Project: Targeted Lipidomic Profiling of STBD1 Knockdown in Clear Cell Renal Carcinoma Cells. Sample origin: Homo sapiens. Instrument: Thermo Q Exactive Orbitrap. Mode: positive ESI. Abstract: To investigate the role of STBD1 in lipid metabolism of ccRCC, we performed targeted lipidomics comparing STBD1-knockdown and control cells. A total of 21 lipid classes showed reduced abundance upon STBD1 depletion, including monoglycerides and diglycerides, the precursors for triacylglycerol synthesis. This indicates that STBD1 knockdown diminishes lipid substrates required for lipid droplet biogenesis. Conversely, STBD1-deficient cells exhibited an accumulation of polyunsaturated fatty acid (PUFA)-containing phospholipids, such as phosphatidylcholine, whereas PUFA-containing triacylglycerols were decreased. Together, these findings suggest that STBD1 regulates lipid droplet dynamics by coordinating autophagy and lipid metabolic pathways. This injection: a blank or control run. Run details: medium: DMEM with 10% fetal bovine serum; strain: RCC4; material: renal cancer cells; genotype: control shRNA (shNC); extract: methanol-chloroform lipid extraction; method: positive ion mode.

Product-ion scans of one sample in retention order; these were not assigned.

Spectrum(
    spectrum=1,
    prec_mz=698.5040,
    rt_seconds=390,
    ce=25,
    peaks={
    119.0859: 1.00,
    129.0549: 0.04,
    385.2952: 0.03,
    653.4441: 0.03
}
)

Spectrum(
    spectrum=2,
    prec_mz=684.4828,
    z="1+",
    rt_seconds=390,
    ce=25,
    peaks={
    119.0859: 1.00,
    129.0549: 0.04,
    653.4403: 0.03
}
)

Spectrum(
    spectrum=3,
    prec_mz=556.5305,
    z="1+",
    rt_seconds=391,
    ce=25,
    peaks={
    88.0765: 0.01,
    133.0861: 0.01,
    256.2635: 0.30,
    283.2625: 0.02,
    538.5219: 0.03,
    556.5302: 1.00
}
)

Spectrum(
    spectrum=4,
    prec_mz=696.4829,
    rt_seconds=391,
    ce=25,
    peaks={
    94.1163: 0.03,
    119.0858: 1.00,
    135.0804: 0.05,
    140.0743: 0.04,
    288.9215: 0.05,
    414.4919: 0.04,
    422.4651: 0.04,
    533.3969: 0.04
}
)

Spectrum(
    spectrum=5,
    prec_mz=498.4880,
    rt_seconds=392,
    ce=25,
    peaks={
    242.2466: 0.28,
    256.2640: 0.27,
    269.2487: 0.17,
    283.2634: 0.20,
    388.4432: 0.06,
    406.1840: 0.06,
    419.2662: 0.06,
    441.2108: 0.06,
    442.2190: 0.13,
    498.4888: 1.00
}
)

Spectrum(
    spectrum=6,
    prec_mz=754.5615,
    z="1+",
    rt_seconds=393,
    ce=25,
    peaks={
    85.1020: 0.03,
    102.1283: 1.00,
    119.0859: 0.12
}
)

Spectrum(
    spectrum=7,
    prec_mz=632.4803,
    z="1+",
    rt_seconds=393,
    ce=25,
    peaks={
    102.1283: 1.00
}
)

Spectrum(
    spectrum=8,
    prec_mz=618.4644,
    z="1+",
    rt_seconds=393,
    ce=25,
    peaks={
    88.1128: 1.00
}
)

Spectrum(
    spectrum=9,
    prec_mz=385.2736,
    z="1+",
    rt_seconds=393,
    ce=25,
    peaks={
    79.0550: 0.36,
    81.0706: 0.55,
    91.0549: 0.54,
    93.0706: 0.41,
    95.0861: 0.22,
    119.0860: 0.19,
    131.0859: 0.22,
    284.8350: 0.14,
    374.0135: 0.15,
    385.2723: 1.00
}
)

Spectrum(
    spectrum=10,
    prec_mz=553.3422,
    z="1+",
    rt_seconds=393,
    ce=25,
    peaks={
    284.0713: 0.06,
    306.1264: 0.06,
    349.0024: 0.06,
    381.1408: 0.05,
    441.2165: 0.08,
    497.2790: 1.00
}
)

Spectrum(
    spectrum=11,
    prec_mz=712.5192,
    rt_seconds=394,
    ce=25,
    peaks={
    119.0859: 1.00,
    129.0549: 0.04,
    135.0807: 0.03,
    336.0666: 0.03,
    653.4403: 0.04
}
)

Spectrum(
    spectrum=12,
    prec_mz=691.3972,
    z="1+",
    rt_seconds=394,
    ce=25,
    peaks={
    184.0735: 0.10,
    244.8423: 0.05,
    422.2125: 0.05,
    691.3973: 1.00
}
)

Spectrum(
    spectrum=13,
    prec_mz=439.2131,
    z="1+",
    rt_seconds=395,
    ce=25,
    peaks={
    88.1129: 0.39,
    102.1283: 1.00,
    138.1462: 0.09,
    231.1644: 0.07
}
)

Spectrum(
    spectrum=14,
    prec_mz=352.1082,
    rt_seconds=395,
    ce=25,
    peaks={
    102.1283: 1.00,
    119.1044: 0.03,
    221.0366: 0.03,
    294.8218: 0.04
}
)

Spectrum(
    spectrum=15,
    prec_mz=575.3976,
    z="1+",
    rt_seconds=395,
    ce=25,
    peaks={
    92.2859: 1.00,
    268.3640: 0.80,
    354.0320: 0.73
}
)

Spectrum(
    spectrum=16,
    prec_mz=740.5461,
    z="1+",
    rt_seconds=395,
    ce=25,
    peaks={
    88.1127: 1.00
}
)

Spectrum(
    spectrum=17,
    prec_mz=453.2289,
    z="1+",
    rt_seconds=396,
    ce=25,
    peaks={
    97.4808: 0.07,
    102.1283: 1.00,
    316.8637: 0.04
}
)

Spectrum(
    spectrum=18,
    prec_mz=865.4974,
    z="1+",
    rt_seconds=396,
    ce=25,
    peaks={
    134.0282: 0.03,
    176.9924: 0.04,
    221.9875: 0.04,
    463.2182: 0.12,
    481.2286: 0.07,
    509.2031: 0.44,
    527.2159: 0.05,
    597.7654: 0.03,
    686.7469: 0.04,
    865.4966: 1.00
}
)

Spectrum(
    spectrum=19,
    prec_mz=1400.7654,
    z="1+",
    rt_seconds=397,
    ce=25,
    peaks={
    336.0673: 0.33,
    364.8694: 0.15,
    579.8507: 0.26,
    655.9315: 0.17,
    670.3639: 0.15,
    1087.6821: 1.00,
    1119.9653: 0.15,
    1298.1667: 0.15,
    1400.7452: 0.59
}
)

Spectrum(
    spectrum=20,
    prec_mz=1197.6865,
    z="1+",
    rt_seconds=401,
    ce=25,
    peaks={
    132.9878: 0.07,
    226.0683: 0.03,
    336.0668: 1.00,
    704.5436: 0.03,
    884.6063: 0.36,
    1179.6752: 0.11,
    1197.6879: 0.40
}
)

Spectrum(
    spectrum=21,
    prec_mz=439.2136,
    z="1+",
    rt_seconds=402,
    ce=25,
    peaks={
    84.9345: 0.07,
    88.1127: 0.38,
    102.1283: 1.00,
    259.1307: 0.08
}
)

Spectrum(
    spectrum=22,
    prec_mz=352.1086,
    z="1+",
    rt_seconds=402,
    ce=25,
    peaks={
    77.8413: 0.06,
    78.4032: 0.06,
    86.3989: 0.07,
    93.9552: 0.08,
    97.4806: 0.14,
    98.1391: 0.06,
    102.1283: 1.00,
    118.2989: 0.07,
    143.3547: 0.07,
    196.6001: 0.07
}
)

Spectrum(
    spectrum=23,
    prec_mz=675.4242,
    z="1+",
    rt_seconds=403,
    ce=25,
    peaks={
    75.0467: 0.05,
    180.9294: 0.04,
    184.0738: 0.20,
    530.8569: 0.05,
    675.4245: 1.00
}
)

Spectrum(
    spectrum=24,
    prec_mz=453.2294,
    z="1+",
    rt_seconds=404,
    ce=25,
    peaks={
    102.1283: 1.00,
    114.9767: 0.03
}
)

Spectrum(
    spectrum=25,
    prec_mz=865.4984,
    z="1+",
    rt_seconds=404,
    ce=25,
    peaks={
    91.9913: 0.07,
    261.9037: 0.07,
    463.2201: 1.00,
    492.9781: 0.07,
    509.2041: 0.98,
    865.4966: 0.90
}
)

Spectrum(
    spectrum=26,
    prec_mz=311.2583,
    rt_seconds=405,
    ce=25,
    peaks={
    78.8780: 0.30,
    81.0704: 0.31,
    83.0864: 0.31,
    88.0124: 0.27,
    121.1013: 0.40,
    123.1165: 0.27,
    140.9924: 0.24,
    262.9790: 0.25,
    311.2577: 1.00
}
)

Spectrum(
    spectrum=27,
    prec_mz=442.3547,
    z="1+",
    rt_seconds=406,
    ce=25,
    peaks={
    91.0549: 0.24,
    184.0555: 0.01,
    245.2003: 0.01,
    350.2911: 0.12,
    376.2745: 0.01,
    384.2566: 0.01,
    396.0078: 0.01,
    442.3545: 1.00
}
)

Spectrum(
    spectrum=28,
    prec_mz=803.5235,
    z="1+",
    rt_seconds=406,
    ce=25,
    peaks={
    119.0862: 0.09,
    155.0107: 0.14,
    184.0735: 0.33,
    269.2250: 0.11,
    293.2260: 0.18,
    311.2356: 0.13,
    339.2897: 1.00,
    385.2735: 0.33,
    636.2180: 0.10,
    785.5082: 0.13
}
)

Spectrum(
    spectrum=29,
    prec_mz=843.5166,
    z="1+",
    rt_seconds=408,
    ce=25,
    peaks={
    184.0747: 0.19,
    339.2904: 0.30,
    407.2600: 0.15,
    441.2384: 0.23,
    459.2490: 0.80,
    487.2201: 0.27,
    505.2336: 1.00,
    799.1276: 0.13,
    803.3542: 0.13,
    843.5116: 0.90
}
)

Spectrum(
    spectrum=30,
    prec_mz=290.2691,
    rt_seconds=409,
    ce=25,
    peaks={
    109.0886: 0.07,
    161.2118: 0.06,
    242.2477: 0.14,
    272.8349: 0.07,
    290.2674: 1.00
}
)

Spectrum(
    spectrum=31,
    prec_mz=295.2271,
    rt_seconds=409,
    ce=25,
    peaks={
    164.9209: 0.59,
    266.8957: 0.60,
    277.2161: 0.68,
    295.2257: 1.00
}
)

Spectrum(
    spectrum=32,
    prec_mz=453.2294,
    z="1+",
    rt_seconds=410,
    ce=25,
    peaks={
    97.4845: 0.04,
    102.1283: 1.00,
    226.3166: 0.03
}
)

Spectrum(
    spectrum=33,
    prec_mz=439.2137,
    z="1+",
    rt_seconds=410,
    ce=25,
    peaks={
    85.4245: 0.10,
    88.1129: 0.48,
    97.4798: 0.14,
    97.4854: 0.10,
    102.1282: 1.00,
    117.8012: 0.09,
    162.4693: 0.08
}
)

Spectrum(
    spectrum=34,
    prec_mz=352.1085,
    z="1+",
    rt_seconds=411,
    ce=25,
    peaks={
    97.4807: 0.03,
    102.1283: 1.00,
    140.6309: 0.03,
    237.7316: 0.03
}
)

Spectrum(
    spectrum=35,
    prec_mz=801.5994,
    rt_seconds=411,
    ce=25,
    peaks={
    86.0971: 0.04,
    91.8637: 0.03,
    130.0089: 0.03,
    184.0735: 1.00,
    222.0897: 0.08,
    343.4052: 0.03,
    457.0572: 0.04,
    536.3369: 0.06,
    702.8314: 0.04,
    777.8910: 0.04
}
)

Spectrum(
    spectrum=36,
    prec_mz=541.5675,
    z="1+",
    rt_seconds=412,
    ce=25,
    peaks={
    256.2635: 1.00,
    284.2949: 0.86,
    312.3262: 0.96,
    541.5670: 0.43
}
)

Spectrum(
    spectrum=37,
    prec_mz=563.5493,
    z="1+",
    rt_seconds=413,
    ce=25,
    peaks={
    75.7731: 0.04,
    78.3498: 0.04,
    97.4822: 0.20,
    117.9768: 0.04,
    127.2492: 0.04,
    170.7471: 0.04,
    260.0389: 0.04,
    563.5488: 1.00
}
)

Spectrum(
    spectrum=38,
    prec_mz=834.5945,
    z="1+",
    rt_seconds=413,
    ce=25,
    peaks={
    84.9328: 0.23,
    184.0732: 0.68,
    236.2369: 0.34,
    264.2680: 1.00,
    318.1953: 0.23,
    492.4742: 0.43,
    579.8737: 0.80,
    622.9700: 0.22
}
)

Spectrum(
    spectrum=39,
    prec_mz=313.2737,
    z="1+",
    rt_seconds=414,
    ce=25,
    peaks={
    95.0862: 0.39,
    98.9902: 0.25,
    195.7674: 0.31,
    243.8801: 0.27,
    313.2733: 1.00
}
)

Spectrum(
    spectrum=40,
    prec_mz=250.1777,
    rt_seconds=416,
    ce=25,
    peaks={
    108.0892: 0.09,
    230.9726: 0.13,
    241.9889: 0.16,
    250.1790: 1.00
}
)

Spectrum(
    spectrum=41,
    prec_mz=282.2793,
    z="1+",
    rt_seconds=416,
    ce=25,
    peaks={
    95.0868: 0.17,
    97.4818: 0.27,
    97.6427: 0.18,
    120.8320: 0.21,
    282.2791: 1.00
}
)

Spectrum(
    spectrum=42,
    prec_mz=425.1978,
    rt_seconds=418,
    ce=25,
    peaks={
    88.1128: 0.92,
    90.9772: 0.48,
    102.1285: 0.61,
    118.1181: 0.29,
    132.0629: 0.30,
    136.1780: 0.36,
    220.9350: 1.00
}
)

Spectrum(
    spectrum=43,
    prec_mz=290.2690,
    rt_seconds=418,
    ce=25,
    peaks={
    90.0467: 0.07,
    90.9772: 0.10,
    234.1911: 0.05,
    242.2475: 0.16,
    290.2684: 1.00
}
)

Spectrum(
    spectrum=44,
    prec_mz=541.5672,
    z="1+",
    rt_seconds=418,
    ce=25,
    peaks={
    111.9566: 0.05,
    178.0580: 0.05,
    228.2327: 0.34,
    256.2639: 1.00,
    257.1226: 0.06,
    284.2946: 0.32,
    312.3266: 0.93,
    328.2061: 0.05,
    340.3558: 0.27,
    541.5672: 0.41
}
)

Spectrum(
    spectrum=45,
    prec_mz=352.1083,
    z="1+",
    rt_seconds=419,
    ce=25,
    peaks={
    79.7847: 0.03,
    97.4788: 0.07,
    97.4852: 0.07,
    102.1282: 1.00,
    123.2623: 0.03,
    228.2045: 0.03
}
)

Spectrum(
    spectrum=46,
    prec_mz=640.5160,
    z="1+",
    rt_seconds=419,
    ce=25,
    peaks={
    320.8734: 0.04,
    338.3418: 0.59,
    369.3279: 0.04,
    640.5157: 1.00
}
)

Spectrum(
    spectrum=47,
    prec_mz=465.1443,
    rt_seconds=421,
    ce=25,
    peaks={
    91.0482: 0.05,
    211.2262: 0.06,
    222.2223: 0.40,
    223.1729: 0.06,
    223.2269: 1.00,
    241.2358: 0.13,
    360.0269: 0.05,
    361.0292: 0.12,
    362.0243: 0.09,
    432.0836: 0.06
}
)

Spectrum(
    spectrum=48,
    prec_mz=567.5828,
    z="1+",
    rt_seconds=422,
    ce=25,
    peaks={
    88.0764: 0.04,
    256.2636: 1.00,
    338.3419: 0.88,
    567.5833: 0.28
}
)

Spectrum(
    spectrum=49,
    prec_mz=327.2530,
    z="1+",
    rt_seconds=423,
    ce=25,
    peaks={
    80.0172: 0.23,
    81.0708: 0.57,
    89.0605: 0.46,
    95.0859: 0.50,
    109.1019: 0.43,
    127.1115: 0.57,
    217.1954: 0.26,
    271.2282: 0.27,
    327.2526: 1.00
}
)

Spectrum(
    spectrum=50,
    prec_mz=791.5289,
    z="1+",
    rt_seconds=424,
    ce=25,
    peaks={
    86.0969: 0.17,
    184.0723: 0.20,
    258.7878: 0.12,
    280.2653: 0.17,
    540.4749: 0.86,
    579.9139: 0.43,
    664.4682: 1.00,
    698.9868: 0.14,
    723.5414: 0.86
}
)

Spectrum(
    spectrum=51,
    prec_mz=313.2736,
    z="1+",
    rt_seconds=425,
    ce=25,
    peaks={
    81.0707: 0.20,
    85.1026: 0.22,
    85.9569: 0.19,
    95.0862: 0.41,
    97.1016: 0.23,
    109.1018: 0.23,
    229.9502: 0.19,
    271.2288: 0.22,
    313.2731: 1.00
}
)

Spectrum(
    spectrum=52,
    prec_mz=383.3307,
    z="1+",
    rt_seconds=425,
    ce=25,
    peaks={
    81.0704: 0.07,
    203.8307: 0.05,
    360.0281: 0.09,
    383.3305: 1.00
}
)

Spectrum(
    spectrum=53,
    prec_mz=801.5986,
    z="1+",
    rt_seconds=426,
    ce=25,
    peaks={
    86.0972: 0.05,
    184.0734: 1.00,
    184.1992: 0.03,
    222.0899: 0.09,
    361.7885: 0.03,
    438.2162: 0.03,
    536.3328: 0.03,
    620.8198: 0.03,
    751.5012: 0.03,
    790.1152: 0.03
}
)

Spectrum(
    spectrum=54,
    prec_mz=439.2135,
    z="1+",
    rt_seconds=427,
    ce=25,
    peaks={
    88.1127: 0.44,
    102.1283: 1.00,
    151.9278: 0.09,
    199.9174: 0.10
}
)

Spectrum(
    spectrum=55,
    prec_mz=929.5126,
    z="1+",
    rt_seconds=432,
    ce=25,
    peaks={
    268.9807: 0.03,
    286.9904: 1.00,
    305.0022: 0.04,
    485.2049: 0.04,
    929.5126: 0.47
}
)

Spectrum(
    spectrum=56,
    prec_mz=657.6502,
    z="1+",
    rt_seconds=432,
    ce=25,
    peaks={
    85.0651: 0.05,
    256.2636: 0.25,
    284.2950: 1.00,
    312.3259: 0.49,
    606.4500: 0.04
}
)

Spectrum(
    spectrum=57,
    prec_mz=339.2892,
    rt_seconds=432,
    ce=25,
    peaks={
    81.0706: 0.22,
    83.0861: 0.33,
    95.0862: 0.33,
    97.1017: 0.27,
    109.1015: 0.29,
    304.3099: 0.22,
    339.2888: 1.00
}
)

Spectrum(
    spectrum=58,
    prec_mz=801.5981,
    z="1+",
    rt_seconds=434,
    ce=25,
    peaks={
    75.1744: 0.05,
    82.8381: 0.05,
    97.4794: 0.12,
    113.4601: 0.06,
    154.7946: 0.05,
    155.4008: 0.06,
    184.0733: 1.00,
    219.5895: 0.05,
    402.7218: 0.05
}
)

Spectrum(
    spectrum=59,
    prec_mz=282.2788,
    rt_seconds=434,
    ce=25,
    peaks={
    86.0743: 0.18,
    97.4826: 0.32,
    282.2793: 1.00
}
)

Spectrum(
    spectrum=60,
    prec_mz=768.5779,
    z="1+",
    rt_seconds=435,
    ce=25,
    peaks={
    88.1128: 1.00,
    184.0740: 0.05
}
)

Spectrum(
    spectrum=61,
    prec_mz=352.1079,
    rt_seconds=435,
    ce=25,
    peaks={
    82.9260: 0.04,
    83.0043: 0.03,
    102.1283: 1.00,
    230.2809: 0.04
}
)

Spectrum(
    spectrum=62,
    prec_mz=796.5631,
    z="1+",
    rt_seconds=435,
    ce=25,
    peaks={
    97.4812: 0.03,
    102.1283: 1.00
}
)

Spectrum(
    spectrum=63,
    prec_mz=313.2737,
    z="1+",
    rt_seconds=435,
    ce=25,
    peaks={
    97.4826: 0.54,
    150.4506: 0.31,
    244.8714: 0.52,
    247.6531: 0.36,
    271.2248: 0.30,
    313.2730: 1.00
}
)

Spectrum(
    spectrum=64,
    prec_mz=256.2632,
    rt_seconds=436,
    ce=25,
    peaks={
    83.9885: 0.04,
    128.2095: 0.04,
    256.2632: 1.00
}
)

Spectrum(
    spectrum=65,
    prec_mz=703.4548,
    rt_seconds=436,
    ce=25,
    peaks={
    129.1565: 0.01,
    136.1693: 0.01,
    184.0736: 0.08,
    185.0785: 0.01,
    419.1717: 0.01,
    703.4551: 1.00
}
)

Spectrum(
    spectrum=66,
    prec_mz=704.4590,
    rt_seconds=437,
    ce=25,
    peaks={
    86.0971: 0.03,
    184.0735: 1.00
}
)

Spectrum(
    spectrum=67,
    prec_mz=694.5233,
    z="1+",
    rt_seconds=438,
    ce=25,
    peaks={
    84.8898: 0.01,
    98.0802: 0.01,
    184.0736: 0.01,
    551.7314: 0.01,
    694.5234: 1.00
}
)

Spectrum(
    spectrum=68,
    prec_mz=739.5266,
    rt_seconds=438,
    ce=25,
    peaks={
    121.9572: 0.15,
    184.0740: 1.00,
    185.0761: 0.21,
    297.2483: 0.16,
    350.1089: 0.13,
    358.8006: 0.13,
    518.5305: 0.15
}
)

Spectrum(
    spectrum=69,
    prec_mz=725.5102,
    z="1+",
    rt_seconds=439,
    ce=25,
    peaks={
    119.0862: 0.34,
    358.3411: 0.24,
    579.9396: 1.00
}
)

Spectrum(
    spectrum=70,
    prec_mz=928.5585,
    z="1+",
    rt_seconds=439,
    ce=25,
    peaks={
    88.1128: 1.00
}
)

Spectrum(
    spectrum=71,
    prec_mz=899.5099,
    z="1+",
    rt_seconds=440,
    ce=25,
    peaks={
    228.0262: 0.93,
    340.8667: 0.96,
    501.1832: 0.87,
    559.9965: 1.00,
    600.1013: 0.90,
    602.5199: 0.97,
    878.5026: 0.99
}
)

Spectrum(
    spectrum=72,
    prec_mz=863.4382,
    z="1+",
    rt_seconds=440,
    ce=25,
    peaks={
    92.9133: 0.02,
    95.9380: 0.05,
    139.8407: 0.01,
    160.0745: 0.02,
    258.2897: 0.02,
    322.0025: 0.02,
    863.4378: 1.00
}
)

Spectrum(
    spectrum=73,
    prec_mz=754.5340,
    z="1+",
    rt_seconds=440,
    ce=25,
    peaks={
    86.0969: 0.06,
    184.0735: 1.00,
    571.4598: 0.03,
    579.9673: 0.06
}
)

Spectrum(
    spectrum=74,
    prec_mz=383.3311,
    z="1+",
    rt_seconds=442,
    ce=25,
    peaks={
    201.0528: 0.05,
    217.0912: 0.06,
    229.9956: 0.07,
    300.8619: 0.05,
    383.3309: 1.00
}
)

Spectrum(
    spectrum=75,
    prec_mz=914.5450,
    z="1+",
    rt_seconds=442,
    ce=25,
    peaks={
    93.8906: 0.28,
    119.0856: 1.00,
    192.1540: 0.27,
    295.2775: 0.33,
    374.1847: 0.31,
    379.3818: 0.30,
    427.2497: 0.42,
    579.8999: 0.47,
    579.9802: 0.61,
    773.7756: 0.28
}
)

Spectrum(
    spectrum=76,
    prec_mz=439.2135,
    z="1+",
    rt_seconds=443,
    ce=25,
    peaks={
    88.1128: 0.39,
    102.1283: 1.00,
    389.7514: 0.05,
    433.7043: 0.05
}
)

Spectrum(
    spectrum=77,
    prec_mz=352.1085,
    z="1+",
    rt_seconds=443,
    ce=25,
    peaks={
    102.1283: 1.00,
    121.0235: 0.06,
    201.1586: 0.06,
    228.0438: 0.08
}
)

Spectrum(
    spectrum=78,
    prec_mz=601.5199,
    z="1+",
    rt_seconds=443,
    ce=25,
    peaks={
    81.0708: 0.33,
    83.0863: 0.22,
    93.0707: 0.16,
    95.0863: 0.51,
    97.1019: 0.16,
    109.1018: 0.32,
    121.1020: 0.22,
    123.1174: 0.12,
    135.1174: 0.16,
    601.5179: 1.00
}
)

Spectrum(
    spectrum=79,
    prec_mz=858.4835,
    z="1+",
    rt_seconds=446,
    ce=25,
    peaks={
    119.0859: 1.00,
    184.0739: 0.29,
    207.9979: 0.10,
    427.2517: 0.70,
    455.3024: 0.07,
    576.1528: 0.07,
    633.5937: 0.08
}
)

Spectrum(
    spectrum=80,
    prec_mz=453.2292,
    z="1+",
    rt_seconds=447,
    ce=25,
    peaks={
    102.1283: 1.00
}
)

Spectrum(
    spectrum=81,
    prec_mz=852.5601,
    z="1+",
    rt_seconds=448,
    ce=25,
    peaks={
    283.0191: 1.00,
    570.5469: 0.14,
    592.5261: 0.04,
    852.5590: 0.14
}
)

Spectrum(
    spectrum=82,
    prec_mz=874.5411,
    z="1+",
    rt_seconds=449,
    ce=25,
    peaks={
    286.9905: 1.00,
    305.0023: 0.06,
    470.2646: 0.04,
    874.5415: 0.58
}
)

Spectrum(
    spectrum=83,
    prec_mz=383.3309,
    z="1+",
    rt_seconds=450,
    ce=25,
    peaks={
    81.0708: 0.06,
    268.7379: 0.05,
    374.8698: 0.06,
    383.3307: 1.00
}
)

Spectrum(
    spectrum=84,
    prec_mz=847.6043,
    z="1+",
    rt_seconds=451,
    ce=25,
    peaks={
    94.9936: 0.05,
    289.7652: 0.05,
    530.5669: 0.06,
    570.5477: 1.00
}
)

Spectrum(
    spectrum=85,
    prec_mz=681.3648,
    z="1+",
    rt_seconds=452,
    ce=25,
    peaks={
    119.0859: 1.00,
    133.0649: 0.04
}
)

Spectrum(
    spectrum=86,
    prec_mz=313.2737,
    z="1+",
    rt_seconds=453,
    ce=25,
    peaks={
    83.0861: 0.11,
    85.1021: 0.21,
    95.0860: 0.14,
    106.9573: 0.11,
    109.1021: 0.11,
    240.0916: 0.08,
    255.3130: 0.08,
    257.2488: 0.11,
    313.2734: 1.00
}
)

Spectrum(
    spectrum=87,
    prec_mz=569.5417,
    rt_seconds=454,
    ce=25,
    peaks={
    81.0706: 0.37,
    95.0864: 0.32,
    168.9010: 0.27,
    460.9831: 0.26,
    492.4637: 0.25,
    569.5396: 1.00
}
)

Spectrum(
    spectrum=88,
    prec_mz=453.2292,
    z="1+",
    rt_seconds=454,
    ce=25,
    peaks={
    97.4799: 0.04,
    102.1283: 1.00
}
)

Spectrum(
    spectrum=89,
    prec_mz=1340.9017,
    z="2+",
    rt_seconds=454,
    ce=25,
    peaks={
    86.0971: 0.49,
    97.4795: 0.52,
    97.4851: 0.40,
    199.1807: 0.39,
    211.1444: 0.65,
    310.2128: 1.00,
    373.2837: 0.39,
    438.2686: 0.42,
    537.3444: 0.46,
    559.3655: 0.54
}
)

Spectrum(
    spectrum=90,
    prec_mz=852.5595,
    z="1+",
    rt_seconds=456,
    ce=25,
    peaks={
    102.0836: 0.05,
    184.0732: 0.09,
    283.0191: 1.00,
    366.9550: 0.06,
    488.1811: 0.06,
    493.0253: 0.07,
    570.5429: 0.14,
    765.4326: 0.09,
    852.5601: 0.08
}
)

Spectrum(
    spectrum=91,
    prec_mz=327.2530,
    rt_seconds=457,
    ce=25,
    peaks={
    81.0704: 0.44,
    89.0600: 0.35,
    121.1454: 0.27,
    127.1119: 0.37,
    308.7440: 0.32,
    327.2523: 1.00
}
)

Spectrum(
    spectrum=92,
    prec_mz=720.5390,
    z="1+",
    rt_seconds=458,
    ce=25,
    peaks={
    80.0598: 0.06,
    184.0735: 0.14,
    220.9655: 0.03,
    246.2046: 0.03,
    273.9575: 0.03,
    720.5396: 1.00
}
)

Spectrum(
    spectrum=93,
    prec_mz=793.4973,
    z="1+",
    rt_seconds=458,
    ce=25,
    peaks={
    124.9373: 0.03,
    184.0749: 0.08,
    335.0503: 0.03,
    346.4289: 0.03,
    437.2048: 0.05,
    455.2163: 0.07,
    463.2224: 0.07,
    481.2328: 0.07,
    534.7193: 0.03,
    793.4978: 1.00
}
)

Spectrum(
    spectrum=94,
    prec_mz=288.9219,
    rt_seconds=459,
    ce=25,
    peaks={
    76.3740: 0.03,
    89.2023: 0.03,
    90.9773: 1.00,
    97.4833: 0.07,
    109.7432: 0.03,
    191.6230: 0.03,
    216.3025: 0.03,
    220.9345: 0.39
}
)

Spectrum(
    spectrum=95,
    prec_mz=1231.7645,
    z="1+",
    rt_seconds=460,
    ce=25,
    peaks={
    1089.6130: 0.06,
    1117.6040: 0.17,
    1118.6245: 0.17,
    1129.6826: 0.11,
    1156.6809: 0.10,
    1157.6912: 1.00,
    1158.6934: 0.09,
    1175.6758: 0.09,
    1213.7701: 0.06,
    1231.7498: 0.47
}
)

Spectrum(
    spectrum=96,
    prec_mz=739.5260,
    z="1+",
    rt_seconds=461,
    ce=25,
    peaks={
    119.0861: 1.00,
    126.9481: 0.49,
    184.0730: 0.97,
    386.3898: 0.49,
    399.7246: 0.46,
    477.5454: 0.46,
    555.6859: 0.48,
    598.4875: 0.76
}
)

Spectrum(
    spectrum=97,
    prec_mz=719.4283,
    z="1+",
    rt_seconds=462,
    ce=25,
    peaks={
    79.9367: 0.05,
    86.0971: 0.04,
    184.0736: 1.00,
    185.0767: 0.10,
    719.4291: 1.00
}
)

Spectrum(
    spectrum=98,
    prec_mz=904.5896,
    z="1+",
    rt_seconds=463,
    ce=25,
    peaks={
    261.1889: 0.23,
    371.7011: 0.23,
    377.7938: 0.28,
    472.9652: 0.25,
    627.5335: 1.00,
    659.4792: 0.26
}
)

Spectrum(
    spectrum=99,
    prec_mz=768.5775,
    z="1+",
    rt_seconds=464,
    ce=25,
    peaks={
    88.1128: 1.00,
    119.0859: 0.04
}
)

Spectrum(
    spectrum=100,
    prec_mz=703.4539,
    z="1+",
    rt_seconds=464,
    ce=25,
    peaks={
    87.9679: 0.01,
    137.0080: 0.01,
    162.2005: 0.01,
    175.8658: 0.01,
    184.0736: 0.09,
    381.4416: 0.01,
    433.2394: 0.01,
    573.7098: 0.01,
    703.4551: 1.00
}
)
